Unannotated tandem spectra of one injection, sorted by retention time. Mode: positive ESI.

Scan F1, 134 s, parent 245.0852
80.0286 137
84.0600 351
85.0172 90
86.0784 304
94.0358 76
97.0094 84
98.0397 143
103.0346 186
109.9751 102
111.0506 86
114.0491 268
116.0548 80
120.0645 94
125.9918 82
127.9499 90
129.0840 429
130.0713 172
130.0937 112
141.0514 417
142.0437 147
143.0532 86
147.0603 149
151.0721 98
152.0550 88
153.9144 76
158.0049 82
159.0060 82
167.0767 76
173.0729 84
179.0219 94
183.0965 94
197.0786 999
198.0818 143
227.0587 82
235.1082 82
237.1094 74

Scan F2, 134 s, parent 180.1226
78.9640 41
80.0281 32
84.0605 999
84.9407 40
85.0559 68
86.0762 248
91.0334 32
91.9176 59
92.0426 37
95.0159 20
97.9508 132
106.9284 49
114.9877 39
126.0240 36
127.0705 28
127.9871 33
128.0984 25
128.9518 40
129.9579 55
130.0714 39
136.9118 42
138.0837 45
141.9443 37
144.0640 35
144.1020 39
146.0532 38
147.0958 37
150.0721 37
151.0760 26
152.9412 47
154.9248 44
163.1102 32
175.0204 27

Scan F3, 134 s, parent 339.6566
84.0227 179
84.0612 144
86.0405 120
86.0766 136
110.0528 999
115.0699 144
120.0639 762
129.0852 290
130.0342 231
143.1017 71
147.0596 500
155.0781 458
158.0816 146
169.0469 81
170.0522 80
171.0611 87
172.0702 67
175.1045 225
177.0877 308
209.0811 74
227.0906 312
235.1080 129
244.1187 512
244.1561 135
245.1289 71
248.1072 167
249.0847 182
266.1159 874
267.1187 204
287.1177 113
288.1035 302
305.1291 525
306.1234 108
323.1385 977
324.1381 165
326.1347 84

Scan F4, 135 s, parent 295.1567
79.0330 73
82.0434 83
84.0238 174
84.0613 320
84.9404 105
86.0766 999
87.0795 213
95.0384 56
110.0541 242
112.0726 84
120.0628 435
129.0858 241
136.0532 133
137.0641 70
152.0528 70
153.0482 71
156.0611 93
158.0793 78
158.9265 84
165.0424 106
166.0728 147
168.0138 90
169.0946 87
172.0972 66
174.0935 63
177.1053 56
191.0505 69
211.1383 99
220.1361 56
226.1466 63
230.0955 107
231.1103 122
235.1071 78
238.0786 70
245.0679 89
286.1479 91

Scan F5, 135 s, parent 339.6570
84.0244 173
84.0604 232
86.0397 216
86.0759 271
110.0530 999
115.0690 88
120.0636 935
129.0856 283
130.0336 285
130.0840 128
136.0613 98
141.0495 113
143.0661 119
147.0597 440
155.0778 279
156.0605 109
158.0759 180
171.0628 180
175.1070 257
177.0870 351
182.0669 103
186.0767 153
221.0917 147
227.0921 175
244.1195 380
244.1543 128
249.0885 160
256.1202 97
266.1163 553
267.1139 139
271.1342 124
288.1012 333
300.1109 121
305.1269 505
323.1386 769
324.1401 104

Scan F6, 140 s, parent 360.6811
83.0391 56
84.0239 194
84.0604 336
86.0769 406
102.0360 56
110.0534 999
115.0681 44
116.0532 608
117.0559 44
120.0641 115
127.0711 52
129.0854 976
130.0877 79
136.0603 87
140.0667 41
156.0621 118
157.0890 51
166.0472 91
171.0634 58
176.1034 156
181.0473 51
181.0850 47
209.0815 42
211.1000 42
221.1289 62
223.1441 50
226.1086 103
227.0542 45
234.1156 49
235.1049 87
239.1031 59
244.1202 89
251.1402 76
289.1490 63
337.1438 42
355.1513 53

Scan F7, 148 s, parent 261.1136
77.0184 34
84.0250 26
84.0613 96
86.0773 74
91.0358 70
93.0523 33
98.0410 161
103.0359 155
107.0312 680
108.0341 53
113.0528 116
116.0538 363
119.0317 80
120.0636 999
121.0501 21
121.0656 25
122.0433 25
130.0497 30
131.0348 23
132.0645 23
136.0597 623
137.0620 77
146.0423 42
147.0291 41
154.0592 200
155.0664 200
156.0693 21
164.0576 26
170.0447 26
175.0727 28
188.0573 26
188.0938 51
228.1709 30
233.1169 56
245.0884 28
261.1169 121

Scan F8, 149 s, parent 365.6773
84.0254 146
84.0608 557
86.0774 703
110.0544 282
112.0703 134
116.0519 168
120.0639 999
127.0208 140
127.0777 164
128.0560 159
129.0845 870
130.0340 143
132.0616 178
132.0866 192
136.0587 424
143.1045 274
147.1027 139
150.0410 131
156.0616 171
157.1178 315
166.0745 128
167.0669 704
169.1189 137
173.1143 151
187.1315 220
190.0828 131
215.1264 209
217.1211 488
221.1185 136
226.1423 146
244.1575 843
255.1030 240
288.1405 132
289.1187 142
315.1660 128
338.1717 175

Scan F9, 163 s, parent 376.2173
86.0759 402
87.0769 26
96.0613 25
98.0405 32
101.0527 22
103.0375 44
110.0530 50
114.0764 27
115.0691 23
120.0637 781
121.0652 137
136.0610 34
159.0768 32
166.0734 54
167.0502 23
168.0706 22
169.1219 44
171.0984 28
172.1010 42
183.1350 232
185.1508 129
197.1229 22
211.1358 39
217.1259 122
218.1243 32
223.1456 37
229.1440 999
230.1468 100
233.1496 23
245.1166 56
251.1361 32
261.1170 26
263.1297 33
265.1501 24
294.1154 34
324.1407 32

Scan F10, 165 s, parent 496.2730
86.0764 135
102.0347 42
115.0696 61
120.0633 142
127.0700 92
129.0860 49
136.0597 178
143.1032 51
155.0689 138
169.1197 179
171.0952 38
181.0876 54
183.0624 150
183.1361 999
184.1368 125
185.0805 54
197.1169 97
198.1213 44
203.0863 37
211.1321 156
215.1306 35
229.1436 58
231.1595 75
237.1233 39
238.1097 130
240.1572 40
266.1039 834
267.1088 168
268.1588 39
283.1284 44
294.1630 40
328.2121 70
334.1723 46
351.1931 605
352.1974 202
379.1859 51

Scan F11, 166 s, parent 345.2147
84.0617 25
86.0770 213
95.0421 24
110.0532 966
111.0570 58
116.0535 183
136.0609 23
138.0495 102
166.0458 108
178.1213 174
179.1251 22
183.1363 138
184.1379 32
206.1186 69
211.1306 37
223.1444 873
224.1470 114
229.1441 362
230.1466 46
233.1266 56
234.1152 106
251.1399 999
252.1431 152
261.1256 46
279.1348 26
291.2044 21
330.1872 56
331.1702 25

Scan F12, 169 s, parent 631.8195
86.0776 62
116.0530 94
120.0631 68
155.0699 37
183.1369 71
213.0755 111
229.0835 35
229.1463 59
230.1022 999
231.1073 142
233.1179 231
233.1527 54
244.1200 38
245.1162 56
261.1148 313
279.1247 69
313.1479 39
337.2177 174
338.2201 54
341.1405 58
343.1575 43
353.1413 55
358.2018 47
361.1713 33
365.2103 125
371.1556 118
376.1812 180
379.1779 34
383.2223 76
384.2281 78
399.1973 84
400.2043 36
585.2671 51
609.3391 213
610.3413 53
615.2856 59

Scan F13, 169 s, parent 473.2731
86.0770 106
120.0630 166
121.0658 50
129.0843 33
155.0643 23
159.0746 25
183.1356 119
184.1401 39
201.1131 31
217.1221 319
218.1236 56
219.0685 24
229.1437 999
230.1466 181
231.1538 27
245.1197 50
263.1304 68
302.1396 36
342.1779 21
376.2203 37

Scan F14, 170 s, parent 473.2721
84.0597 43
86.0766 91
110.0528 75
111.0349 24
112.0704 28
116.0520 49
120.0641 173
127.0688 27
129.0872 31
132.0859 51
141.0894 25
143.1024 32
157.0812 46
162.0856 23
166.0797 23
169.0900 28
171.0624 26
172.0654 25
183.0993 37
183.1364 119
184.0897 24
201.1146 35
211.1314 37
217.0744 27
217.1232 331
229.0991 27
229.1444 999
230.1457 157
245.1169 103
250.0881 24
251.1376 27
252.0872 23
263.1270 44
300.1102 29
376.2207 76
391.2018 26

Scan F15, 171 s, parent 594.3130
84.0236 46
86.0765 124
101.0520 49
120.0633 98
129.0858 41
136.0606 77
148.0444 32
155.0672 35
209.0814 49
212.0934 35
217.1238 56
229.1466 36
245.1024 999
246.1064 140
249.1479 41
252.1228 40
277.1471 44
279.1628 63
307.1549 79
314.1738 48
315.1778 40
317.1381 76
325.1727 61
342.1740 168
343.1786 78
358.2119 36
365.2147 67
427.2695 110
455.2631 207
456.2671 63
472.2892 48
473.2912 39
555.3328 50
583.3254 340
584.3291 163
585.3214 33

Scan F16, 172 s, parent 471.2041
84.0235 152
86.0764 209
110.0526 117
116.0532 202
120.0638 580
129.0502 153
143.1050 75
144.0494 100
145.0490 106
153.0488 82
157.0817 119
159.0602 157
167.0699 109
171.0634 212
183.1360 139
189.0733 331
196.0970 77
199.0606 137
211.1333 93
212.0938 141
217.0716 504
217.1229 347
218.0748 74
229.1049 75
229.1437 999
230.1472 156
288.1065 87
364.1105 179
381.1532 98
382.1247 139
427.1619 81
430.1422 116
436.1784 75
440.2491 75
449.1711 81
458.6846 76

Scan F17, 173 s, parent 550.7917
86.0773 30
116.0530 62
120.0625 38
133.0459 46
136.0594 179
155.0665 109
183.1360 121
213.0755 116
217.1221 128
229.1449 26
230.1030 999
231.1057 118
233.1202 25
235.1324 177
240.1629 57
245.1183 148
252.1264 89
261.1157 39
263.1302 95
285.1856 20
337.2168 380
338.2197 83
342.1734 24
360.1875 32
365.2122 206
366.2153 39
399.1971 66
400.1999 25
439.1916 162
440.1935 33
462.2659 22
512.2832 26

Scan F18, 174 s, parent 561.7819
86.0756 33
120.0628 77
136.0596 999
137.0624 77
171.1381 30
183.1351 32
215.1257 34
217.1224 609
218.1268 119
229.1367 39
230.1034 217
233.1170 35
235.1331 588
236.1369 107
245.1163 223
246.1176 29
252.0895 36
252.1263 27
263.1292 206
264.1349 37
337.2169 50
342.1825 32
343.1816 31
360.1874 113
361.1876 63
365.2140 45
382.1845 58
402.2195 34
422.2013 41
430.7164 181
431.2143 187
431.7195 71
502.2573 49
513.2415 32
519.2543 66
527.2916 32

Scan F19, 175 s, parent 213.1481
86.0787 309
92.0375 48
95.0656 51
98.0385 61
98.0762 60
99.0430 40
100.0574 48
109.0782 42
110.0417 57
112.0618 55
113.0173 51
113.0924 47
114.0204 101
114.0721 202
123.0987 65
124.0751 69
125.0508 37
126.0767 51
131.9114 48
135.0840 57
138.1089 53
139.0229 39
140.0296 42
140.1275 999
141.1329 219
166.1085 32
167.0236 46
169.0619 62
171.1007 42
183.1337 47
185.1341 62
185.1565 115
186.0420 46
186.1506 61
211.1360 84
213.1468 206

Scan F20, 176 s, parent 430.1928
86.0770 141
116.0498 37
120.0626 105
141.0931 37
185.1155 44
188.0555 140
195.0622 38
199.1680 38
227.1601 53
229.1473 50
248.1250 41
261.1198 86
308.1595 48
310.1554 328
316.1351 92
319.1786 41
330.1299 183
354.1575 51
371.6519 70
380.6561 999
381.1581 339
381.6585 79
383.1874 63
407.1890 65
408.1940 39
409.1904 37
416.1936 38
422.2044 44
422.2694 37
423.1938 115
426.6568 43
430.1949 364

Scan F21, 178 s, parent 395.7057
86.0405 134
86.0754 142
111.0657 149
115.1090 144
120.0633 999
121.0663 281
127.0693 121
136.0600 572
155.0668 443
171.0039 111
180.0516 111
204.0063 124
216.0876 144
217.1214 767
229.1470 422
230.1504 131
233.1214 237
234.1579 113
245.1187 633
245.1776 129
246.0637 111
252.1251 113
257.1180 211
261.1173 291
262.1592 209
273.1199 113
286.1736 358
290.1437 337
302.1530 116
316.0963 144
340.1835 129
346.1365 126
367.1255 167
371.2052 278
378.2422 118
383.2258 209

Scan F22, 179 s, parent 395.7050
86.0775 172
110.0524 152
111.0775 112
115.0741 117
119.0336 222
120.0635 387
121.0670 190
126.0378 117
132.0594 152
136.0605 999
155.0644 255
164.0718 125
168.0990 117
169.0793 115
191.0891 120
197.1182 222
217.1198 599
218.1237 207
225.0843 120
226.1195 115
229.1470 275
233.1175 255
234.1259 202
245.1178 517
246.1212 112
261.1118 332
262.0724 117
262.1240 210
270.1224 150
270.1730 117
279.1401 125
290.1431 425
296.1138 130
318.1345 187
340.1486 145
372.9684 127

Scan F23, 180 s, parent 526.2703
120.0646 117
127.0692 151
136.0585 99
150.0765 64
155.0668 351
169.1200 76
180.0909 62
182.1016 72
216.1129 74
217.1242 197
229.1429 999
230.1477 179
241.1062 54
245.1181 175
246.1305 76
252.1302 71
286.1770 71
302.1393 103
313.1463 250
315.1593 78
325.1513 80
341.1433 183
343.1619 159
361.1710 141
371.1461 107
372.1571 126
377.1835 60
379.1913 141
389.1712 95
399.1943 194
400.2040 135
407.1778 57
425.2037 82
425.6983 72
426.2102 71
524.2855 54

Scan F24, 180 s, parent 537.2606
86.0766 891
120.0601 448
129.0848 751
136.0617 594
137.0606 378
150.0764 330
164.0959 599
165.0870 324
180.0875 605
195.1342 346
198.1003 767
213.1458 373
215.1278 405
216.1072 486
217.1177 524
229.1453 519
233.1533 378
235.0973 378
263.0891 356
279.1308 383
279.1602 400
305.1627 400
313.1481 470
316.1567 378
336.1535 346
343.1770 583
343.4124 319
350.2350 351
355.1551 356
396.1525 421
470.7241 313
484.7014 346
495.7480 713
496.2376 319
519.2449 421
519.7421 999

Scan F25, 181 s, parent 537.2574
86.0771 548
105.9841 223
112.0599 350
114.0411 228
120.0650 236
136.0594 299
150.0785 379
175.0802 228
185.0778 337
189.0672 236
197.1119 312
200.1243 240
201.1083 249
215.1210 379
229.1067 223
229.1425 569
234.1226 367
235.0661 240
246.1044 266
258.1530 223
262.0977 257
268.1408 295
313.1458 999
331.1552 245
361.1681 763
378.1966 274
380.1768 253
410.2448 249
444.2426 228
445.7144 228
495.2398 683
495.7514 388
496.2460 354
498.9420 223
510.7399 266
525.2526 253

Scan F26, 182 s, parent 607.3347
84.0610 40
86.0763 114
115.0689 53
116.0528 45
120.0623 115
127.0737 38
129.0857 46
133.0457 34
136.0592 205
137.0622 40
155.0675 54
183.1367 220
185.1526 116
197.1169 37
211.1333 43
213.0757 107
213.1483 250
217.1198 80
230.1024 999
231.1050 92
245.1147 63
252.1222 95
268.1564 33
331.1933 47
337.2177 311
338.2222 108
342.2317 33
365.2141 146
367.2350 35
376.2181 104
399.2030 60
408.1817 41
473.2672 47
478.2997 61
581.3446 53
594.3214 90

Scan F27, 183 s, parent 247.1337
85.0232 45
86.0767 27
91.0352 47
95.9546 44
97.0219 44
100.9180 74
103.0355 75
113.0176 234
120.0627 999
121.0666 100
130.0491 38
141.0883 45
142.0911 54
148.0574 33
154.0600 53
156.0744 109
167.0174 34
169.1263 64
172.1051 37
174.1157 397
175.1152 62
176.1273 64
181.0822 40
185.2163 23
188.9085 52
197.1164 37
202.1123 49
219.1412 161
229.1051 69
229.1862 31
235.0376 38
247.1330 103

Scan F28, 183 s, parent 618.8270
84.0236 99
86.0766 489
102.0356 100
110.0547 160
120.0630 393
129.0909 87
133.0622 116
136.0595 999
147.1001 102
185.1531 542
186.1537 196
197.1239 158
213.1477 828
217.1236 153
229.1453 294
230.1024 431
233.1154 163
245.1175 347
279.1682 87
337.2235 109
361.1571 100
413.9755 92
425.2606 115
430.7149 226
431.2151 260
512.7460 209
513.2380 100
527.3101 105
540.0025 281
550.7288 90
558.0150 89
595.3082 136
599.2771 115
601.2680 103
616.3029 626
617.3191 172

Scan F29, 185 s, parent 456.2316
86.0773 75
119.0305 31
120.0655 40
129.0867 38
136.0602 999
137.0645 50
151.9651 26
169.0798 24
171.1343 22
217.1179 94
220.1369 26
221.1522 23
227.0869 44
229.1421 123
235.1332 359
236.1373 40
245.1173 53
246.1188 28
259.7492 23
263.1317 62
279.0452 22
285.1242 24
286.1714 38
292.1197 66
325.1615 72
326.1660 34
358.1298 24
364.1713 28
383.2201 60
399.1783 42
405.2043 62
416.1993 23
420.2103 32
423.1522 26
439.1947 28
449.2014 24

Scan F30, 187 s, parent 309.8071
85.0083 113
86.0777 287
87.0847 127
91.0347 135
112.0335 125
118.0484 196
121.0501 149
136.0598 999
147.0371 103
174.0815 125
177.0929 149
189.9830 127
194.0736 100
206.1237 110
213.1313 108
217.0843 122
221.0260 115
238.0816 135
247.0429 95
251.0630 98
254.1380 98
257.0768 95
264.0887 140
267.0967 110
268.0949 100
274.0602 113
292.0906 110
298.0937 118
305.1022 137
308.0283 132

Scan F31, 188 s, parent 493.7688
84.0619 172
86.0752 200
116.0523 999
120.0648 407
136.0588 557
155.0672 639
183.1357 670
213.1525 132
217.1260 409
229.1428 254
233.1236 205
234.1129 136
235.1311 296
237.1253 139
245.1180 348
246.1211 150
252.1281 425
263.1297 362
267.1609 127
271.1646 165
289.1539 127
334.9122 165
337.2152 545
338.2224 209
342.1819 174
343.1758 136
365.2155 268
366.2145 165
383.2242 153
399.1989 646
400.6950 214
408.2133 155
418.2056 146
455.2608 129
473.7906 132
492.2018 160

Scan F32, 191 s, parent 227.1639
81.0508 70
84.0629 51
84.9439 37
86.0269 56
86.0765 999
87.0781 135
90.9541 48
91.0371 59
98.0780 221
112.0989 69
113.0152 126
114.0742 379
116.0777 57
119.0573 42
123.0611 55
126.0740 87
126.1170 64
130.9137 43
137.1149 52
139.0816 47
141.9432 46
146.9415 61
150.0346 48
152.0634 45
154.0460 63
154.1442 547
155.1429 70
155.9120 41
156.8681 44
164.9141 48
182.1402 178
199.1543 57
199.1789 68
205.8714 41
217.0594 53
227.1648 124

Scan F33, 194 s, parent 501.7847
86.0775 381
87.0810 130
110.0544 136
120.0624 332
127.0692 99
136.0610 493
155.0661 279
156.0712 104
166.0432 91
184.1372 125
185.1508 866
191.1121 101
213.1463 431
217.1234 245
229.1427 999
230.1527 402
235.1387 128
245.0665 102
245.1192 193
252.1289 101
261.1131 217
270.1322 94
286.1670 332
290.1364 97
317.9301 107
318.1446 157
327.0952 89
376.2203 188
383.2246 180
389.1848 102
399.1924 159
408.1965 131
422.1398 94
446.7145 104
482.5630 92
485.5294 107

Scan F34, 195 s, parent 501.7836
84.0632 162
86.0764 479
110.0543 143
120.0650 226
127.0723 106
136.0606 491
155.0673 410
183.1361 162
185.1514 634
186.1586 106
211.1264 100
213.1460 483
217.1226 297
229.1438 999
230.1553 133
231.1517 131
235.1281 71
245.1185 240
261.1126 112
268.1574 152
277.1260 76
286.1678 498
300.1387 72
302.1418 117
310.2031 148
316.0880 72
318.1417 167
337.2169 151
358.2098 170
359.2047 76
371.2061 90
383.2253 385
384.2238 150
390.1732 79
399.1964 221
408.1922 185

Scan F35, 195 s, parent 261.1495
85.0229 47
86.0772 149
91.0371 33
93.0500 58
96.0632 28
103.0122 21
103.0368 102
104.0398 23
105.0513 116
110.0531 29
113.0164 108
114.0250 37
114.0713 27
117.0397 35
118.0510 35
120.0635 999
121.0674 113
128.0319 21
130.0478 32
131.0301 49
132.0660 68
142.0539 25
148.0606 28
170.0888 24
171.0954 30
188.0565 44
188.0935 26
188.1317 172
216.1216 27
248.9313 20

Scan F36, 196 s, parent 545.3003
100.0045 89
120.0696 130
136.0574 86
142.0402 82
155.0668 116
173.1149 219
199.1307 78
201.1114 667
202.1156 121
208.0643 88
217.1214 187
229.1432 999
233.1178 88
235.1352 138
245.0710 77
245.1198 95
261.1249 84
263.1323 84
286.1670 164
288.1259 77
300.1805 226
306.1948 72
342.1756 128
356.6949 74
361.2131 72
383.2208 529
384.2145 79
384.4070 116
399.1964 149
400.1961 72
454.2073 85
463.2485 88
463.5517 78
483.8399 81
517.2941 96
531.2970 118

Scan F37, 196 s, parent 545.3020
84.0303 130
86.0751 144
112.0745 103
120.0645 306
127.0686 130
134.0257 95
136.0571 103
173.1160 999
174.1179 121
175.1075 107
201.1102 797
211.0943 158
217.0737 111
217.1218 138
229.1451 855
235.1305 167
245.1145 125
247.1017 171
261.1150 214
264.9550 105
270.1314 123
286.1652 549
290.1325 99
300.1884 321
316.8951 103
325.1513 164
337.2111 107
358.2055 148
360.1767 132
383.2217 413
384.2243 160
399.1910 238
431.8116 111
453.2100 152
496.2858 99
542.6944 105

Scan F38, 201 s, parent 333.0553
84.9400 70
86.0765 84
91.0313 79
103.0349 98
110.0416 93
120.0481 112
125.0533 60
130.0498 511
131.0114 95
131.0517 74
144.9786 81
145.0254 77
156.0620 86
158.9115 100
169.0846 84
173.0215 53
177.0365 125
232.9722 70
240.8677 77
241.1335 70
243.0573 116
253.0372 91
272.1598 79
279.0767 105
294.9901 100
296.1979 107
298.1519 105
312.9007 72
314.0767 93
315.2356 165
324.9700 86
333.0564 999

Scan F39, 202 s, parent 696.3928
84.0246 46
86.0742 86
120.0635 73
129.0476 39
169.1181 68
171.1344 40
173.1128 42
183.1367 38
200.1274 310
201.1323 55
215.1282 45
226.1042 59
228.1210 117
235.1325 42
245.1019 999
246.1069 102
308.1825 60
320.6797 51
342.1760 95
368.1951 71
409.2402 43
453.2161 39
455.2626 184
456.2593 108
467.7721 51
468.2682 37
472.2968 82
473.2962 46
486.2738 89
556.3257 68
583.3193 376
584.3226 180
620.3263 42
628.3366 45
638.3442 196
682.4044 47

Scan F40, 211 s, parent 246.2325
84.9379 33
86.0753 60
88.0562 178
89.0605 38
100.0579 38
102.0708 101
106.0689 178
106.0878 47
107.0724 42
115.9920 31
116.9809 41
133.9464 46
154.0614 65
158.9104 26
160.9146 29
172.0921 30
181.0822 37
200.1878 42
202.2053 90
202.9387 35
210.8627 29
214.0830 38
216.1143 40
217.1230 28
225.9281 36
228.2204 248
229.2204 22
246.2332 999

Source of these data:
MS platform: maXis
Medium: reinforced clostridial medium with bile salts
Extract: methanol
Run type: medium control
Strain: Propionibacterium acnes HL020PA1
Time: 72 h anaerobic incubation
Method: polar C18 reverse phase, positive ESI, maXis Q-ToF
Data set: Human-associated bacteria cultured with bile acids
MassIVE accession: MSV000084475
